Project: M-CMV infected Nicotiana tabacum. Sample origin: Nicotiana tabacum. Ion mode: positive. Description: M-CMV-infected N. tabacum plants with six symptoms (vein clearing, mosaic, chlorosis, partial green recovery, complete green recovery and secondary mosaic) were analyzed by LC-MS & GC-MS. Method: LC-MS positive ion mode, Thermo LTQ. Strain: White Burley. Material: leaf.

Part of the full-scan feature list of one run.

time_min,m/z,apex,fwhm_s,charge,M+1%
0.73,161.1,3.0e4,2,-,-
0.73,111.0,2.4e4,3,-,-
0.73,125.0,1.8e4,4,-,-
0.73,110.1,1.7e4,3,-,-
0.73,183.1,1.4e4,14,-,-
0.73,82.9,8.9e3,14,-,-
0.75,101.0,3.4e4,31,-,-
0.75,340.1,1.8e4,2,-,-
0.75,394.1,1.2e4,3,-,-
0.75,532.3,1.1e4,2,1,23
0.75,455.2,8.7e3,4,1,41
0.75,417.0,5.1e4,2,1,17
0.75,234.2,3.5e4,2,-,-
0.75,235.2,2.5e4,2,1,28
0.75,251.2,1.1e4,5,-,-
0.75,492.2,1.1e4,3,-,-
0.76,370.2,4.0e4,2,1,29
0.76,308.1,2.7e4,2,-,-
0.76,255.1,2.2e4,2,-,-
0.76,278.5,2.1e4,7,-,-
0.77,268.3,1.1e4,4,-,-
0.78,372.3,1.3e4,4,-,-
0.79,224.2,3.0e4,3,-,-
0.80,184.2,4.8e4,3,-,-
0.80,104.1,4.3e4,2,-,-
0.80,160.2,1.7e4,2,-,-
0.80,401.9,1.3e4,3,-,-
0.80,401.1,1.0e4,2,-,-
0.80,316.2,9.7e3,2,1,29
0.81,215.1,1.5e4,3,-,-
0.81,238.1,9.1e3,3,-,-
0.82,365.3,1.8e4,3,-,-
0.82,925.8,1.0e4,3,-,-
0.82,738.0,3.4e4,2,1,28
0.82,325.2,2.4e4,1,-,-
0.82,91.0,2.3e4,27,-,-
0.82,343.1,1.5e4,3,-,-
0.82,783.1,8.3e3,3,1,39
0.83,269.2,2.2e4,2,-,-
0.83,701.2,1.9e4,2,-,-
